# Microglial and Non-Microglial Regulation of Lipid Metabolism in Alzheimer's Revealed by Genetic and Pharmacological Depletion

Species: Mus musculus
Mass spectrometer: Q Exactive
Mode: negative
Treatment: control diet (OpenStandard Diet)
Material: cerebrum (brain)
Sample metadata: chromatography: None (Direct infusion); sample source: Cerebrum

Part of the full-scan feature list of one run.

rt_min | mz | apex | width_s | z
0.72 | 662.338 | 1.6e4 | 6 | -
0.73 | 721.962 | 2.1e4 | 4 | -
0.73 | 918.489 | 1.9e4 | 16 | -
0.73 | 782.533 | 1.9e4 | 6 | -
0.73 | 643.552 | 1.7e4 | 3 | -
0.73 | 875.609 | 1.6e4 | 6 | -
0.73 | 682.443 | 1.6e4 | 3 | -
0.74 | 563.118 | 2.7e4 | 9 | -
0.74 | 660.551 | 2.1e4 | 5 | -
0.74 | 684.942 | 1.8e4 | 5 | -
0.76 | 776.553 | 2.2e4 | 5 | -
0.76 | 593.492 | 2.2e4 | 7 | -
0.76 | 696.466 | 2.1e4 | 7 | -
0.76 | 603.440 | 1.6e4 | 5 | -
0.76 | 727.525 | 1.5e4 | 8 | -
0.77 | 604.313 | 7.7e4 | 16 | 1
0.77 | 834.559 | 4.5e4 | 8 | -
0.77 | 614.462 | 3.1e4 | 6 | -
0.77 | 825.453 | 1.5e4 | 4 | -
0.77 | 568.324 | 1.3e4 | 6 | -
0.77 | 732.434 | 1.9e4 | 9 | -
0.78 | 784.483 | 5.2e4 | 6 | 2
0.78 | 734.970 | 4.4e4 | 13 | -
0.78 | 818.531 | 3.1e4 | 6 | -
0.78 | 871.531 | 2.7e4 | 6 | -
0.78 | 591.182 | 2.6e4 | 5 | -
0.78 | 722.451 | 2.3e4 | 6 | -
0.78 | 571.288 | 2.1e4 | 8 | -
0.78 | 621.450 | 1.6e4 | 5 | -
0.79 | 852.573 | 7.9e4 | 2 | 1
0.79 | 732.479 | 7.8e4 | 6 | -
0.79 | 972.831 | 7.7e4 | 2 | -
0.79 | 800.542 | 7.5e4 | 7 | 1
0.79 | 759.476 | 7.0e4 | 2 | -
0.79 | 842.588 | 6.9e4 | 13 | -
0.79 | 584.949 | 6.9e4 | 5 | -
0.79 | 772.526 | 6.6e4 | 5 | -
0.79 | 841.499 | 6.6e4 | 2 | -
0.79 | 863.608 | 6.5e4 | 2 | -
0.79 | 659.548 | 6.4e4 | 5 | -
0.79 | 578.273 | 6.4e4 | 5 | -
0.79 | 984.823 | 6.3e4 | 2 | -
0.79 | 709.368 | 6.3e4 | 14 | 1
0.79 | 941.803 | 5.8e4 | 3 | 1
0.79 | 596.469 | 5.8e4 | 2 | -
0.79 | 565.437 | 5.8e4 | 2 | -
0.79 | 764.521 | 5.6e4 | 6 | -
0.79 | 861.546 | 5.6e4 | 6 | 1
0.79 | 703.403 | 5.5e4 | 4 | -
0.79 | 643.381 | 5.5e4 | 2 | -
0.79 | 846.525 | 5.3e4 | 7 | -
0.79 | 581.513 | 5.3e4 | 7 | 1
0.79 | 796.509 | 5.3e4 | 7 | -
0.79 | 760.946 | 5.3e4 | 5 | -
0.79 | 704.403 | 5.2e4 | 3 | -
0.79 | 836.574 | 5.2e4 | 8 | -
0.79 | 600.510 | 5.1e4 | 6 | -
0.79 | 782.432 | 5.0e4 | 2 | 1
0.79 | 936.936 | 4.9e4 | 2 | -
0.79 | 793.435 | 4.8e4 | 2 | -
0.79 | 774.496 | 4.8e4 | 3 | -
0.79 | 555.439 | 4.8e4 | 3 | -
0.79 | 983.810 | 4.7e4 | 6 | -
0.79 | 812.578 | 4.5e4 | 7 | -
0.79 | 742.536 | 4.5e4 | 3 | -
0.79 | 700.525 | 4.4e4 | 3 | -
0.79 | 752.847 | 4.4e4 | 3 | -
0.79 | 860.939 | 4.4e4 | 8 | -
0.79 | 623.465 | 4.3e4 | 5 | -
0.79 | 855.499 | 4.3e4 | 12 | 1
0.79 | 710.970 | 4.3e4 | 5 | -
0.79 | 976.781 | 4.2e4 | 3 | -
0.79 | 876.585 | 4.2e4 | 6 | -
0.79 | 917.486 | 4.2e4 | 2 | -
0.79 | 902.636 | 4.2e4 | 19 | -
0.79 | 758.495 | 4.1e4 | 2 | -
0.79 | 711.978 | 4.1e4 | 3 | -
0.79 | 893.619 | 4.0e4 | 7 | -
0.79 | 919.835 | 4.0e4 | 8 | -
0.79 | 997.825 | 4.0e4 | 4 | -
0.79 | 739.379 | 3.9e4 | 6 | -
0.79 | 586.495 | 3.9e4 | 13 | -
0.79 | 585.486 | 3.8e4 | 2 | -
0.79 | 794.567 | 3.8e4 | 3 | -
0.79 | 781.531 | 3.7e4 | 9 | -
0.79 | 646.360 | 3.7e4 | 10 | -
0.79 | 720.516 | 3.7e4 | 7 | -
0.79 | 836.941 | 3.6e4 | 4 | -
0.79 | 728.557 | 3.6e4 | 8 | -
0.79 | 938.830 | 3.6e4 | 6 | -
0.79 | 722.511 | 3.5e4 | 8 | -
0.79 | 587.318 | 3.5e4 | 5 | -
0.79 | 721.462 | 3.4e4 | 2 | -
0.79 | 759.535 | 3.4e4 | 12 | -
0.79 | 913.578 | 3.4e4 | 13 | -
0.79 | 733.413 | 3.4e4 | 6 | -
0.79 | 907.531 | 3.4e4 | 9 | 1
0.79 | 812.442 | 3.4e4 | 9 | -
0.79 | 795.514 | 3.3e4 | 9 | -
0.79 | 793.499 | 3.3e4 | 6 | -
0.79 | 719.398 | 3.2e4 | 7 | -
0.79 | 746.970 | 3.2e4 | 4 | -
0.79 | 880.509 | 3.1e4 | 5 | -
0.79 | 845.608 | 3.1e4 | 7 | -
0.79 | 970.937 | 3.1e4 | 9 | -
0.79 | 770.950 | 3.1e4 | 4 | -
0.79 | 822.543 | 3.0e4 | 9 | -
0.79 | 809.611 | 3.0e4 | 6 | -
0.79 | 993.924 | 3.0e4 | 8 | -
0.79 | 988.841 | 2.9e4 | 7 | -
0.79 | 729.541 | 2.9e4 | 4 | -
0.79 | 674.395 | 2.9e4 | 6 | -
0.79 | 750.934 | 2.9e4 | 10 | -
0.79 | 870.620 | 2.8e4 | 13 | -
0.79 | 623.295 | 2.8e4 | 8 | -
0.79 | 754.572 | 2.7e4 | 6 | -
0.79 | 877.624 | 2.7e4 | 13 | -
0.79 | 736.438 | 2.6e4 | 14 | -
0.79 | 560.474 | 2.6e4 | 6 | -
0.79 | 584.416 | 2.6e4 | 12 | -
0.79 | 830.589 | 2.5e4 | 14 | -
0.79 | 681.471 | 2.5e4 | 5 | -
0.79 | 637.445 | 2.5e4 | 5 | -
0.79 | 752.006 | 2.5e4 | 9 | -
0.79 | 739.169 | 2.4e4 | 2 | -
0.79 | 799.536 | 2.4e4 | 8 | -
0.79 | 776.435 | 2.4e4 | 6 | -
0.79 | 645.364 | 2.2e4 | 5 | -
0.79 | 647.237 | 2.1e4 | 6 | -
0.79 | 944.822 | 2.0e4 | 3 | -
0.80 | 867.928 | 2.1e4 | 4 | -
0.83 | 762.494 | 3.9e4 | 9 | -
0.83 | 605.455 | 1.9e4 | 2 | -
0.84 | 775.530 | 3.5e4 | 9 | -
0.84 | 699.476 | 2.2e4 | 3 | -
0.84 | 557.334 | 1.6e4 | 5 | -
0.84 | 597.473 | 1.4e4 | 5 | -
0.85 | 921.847 | 3.8e4 | 4 | -
0.85 | 724.945 | 3.6e4 | 4 | -
0.85 | 740.940 | 3.4e4 | 4 | -
0.85 | 909.423 | 2.5e4 | 8 | -
0.85 | 893.534 | 2.5e4 | 8 | -
0.87 | 942.924 | 8.0e4 | 3 | -
0.87 | 673.392 | 7.9e4 | 5 | -
0.87 | 560.453 | 7.9e4 | 2 | -
0.87 | 908.922 | 7.8e4 | 3 | -
0.87 | 808.929 | 7.8e4 | 3 | -
0.87 | 558.953 | 7.6e4 | 2 | -
0.87 | 790.936 | 7.6e4 | 4 | -
0.87 | 584.949 | 7.4e4 | 4 | -
0.87 | 713.492 | 7.2e4 | 3 | -
0.87 | 690.942 | 7.0e4 | 2 | -
0.87 | 743.439 | 6.9e4 | 2 | -
0.87 | 610.449 | 6.8e4 | 4 | -
0.87 | 809.935 | 6.8e4 | 4 | -
0.87 | 567.948 | 6.8e4 | 2 | -
0.87 | 593.448 | 6.8e4 | 3 | -
0.87 | 975.919 | 6.8e4 | 4 | -
0.87 | 643.445 | 6.6e4 | 2 | -
0.87 | 826.432 | 6.3e4 | 3 | -
0.87 | 580.962 | 6.3e4 | 3 | -
0.87 | 759.978 | 6.0e4 | 4 | -
0.87 | 590.950 | 5.8e4 | 3 | -
0.87 | 782.495 | 5.6e4 | 8 | -
0.87 | 691.943 | 5.5e4 | 3 | -
0.87 | 617.945 | 5.4e4 | 6 | -
0.87 | 734.469 | 5.4e4 | 4 | -
0.87 | 803.561 | 5.3e4 | 15 | -
0.87 | 941.919 | 5.2e4 | 7 | -
0.87 | 708.933 | 5.2e4 | 3 | -
0.87 | 680.955 | 5.1e4 | 3 | -
0.87 | 758.931 | 5.1e4 | 3 | -
0.87 | 856.928 | 5.0e4 | 4 | -
0.87 | 624.952 | 4.9e4 | 3 | -
0.87 | 751.544 | 4.9e4 | 5 | -
0.87 | 891.922 | 4.8e4 | 4 | -
0.87 | 831.536 | 4.8e4 | 5 | -
0.87 | 641.946 | 4.7e4 | 3 | -
0.87 | 726.438 | 4.7e4 | 4 | 2
0.87 | 843.432 | 4.5e4 | 3 | -
0.87 | 770.504 | 4.4e4 | 13 | -
0.87 | 717.939 | 4.3e4 | 8 | -
0.87 | 700.498 | 4.2e4 | 5 | -
0.87 | 712.986 | 4.1e4 | 3 | -
0.87 | 887.607 | 4.0e4 | 6 | -
0.87 | 553.279 | 3.9e4 | 4 | -
0.87 | 756.934 | 3.8e4 | 4 | -
0.87 | 817.932 | 3.8e4 | 8 | -
0.87 | 647.463 | 3.8e4 | 3 | -
0.87 | 959.420 | 3.8e4 | 3 | 2
0.87 | 870.944 | 3.7e4 | 5 | -
0.87 | 792.542 | 3.7e4 | 5 | -
0.87 | 944.541 | 3.6e4 | 6 | -
0.87 | 767.935 | 3.5e4 | 3 | -
0.87 | 607.471 | 3.5e4 | 24 | -
0.87 | 733.483 | 3.5e4 | 9 | -
0.87 | 686.855 | 3.4e4 | 2 | -
0.87 | 598.359 | 3.4e4 | 5 | -
0.87 | 722.339 | 3.4e4 | 6 | -
0.87 | 700.938 | 3.4e4 | 3 | -
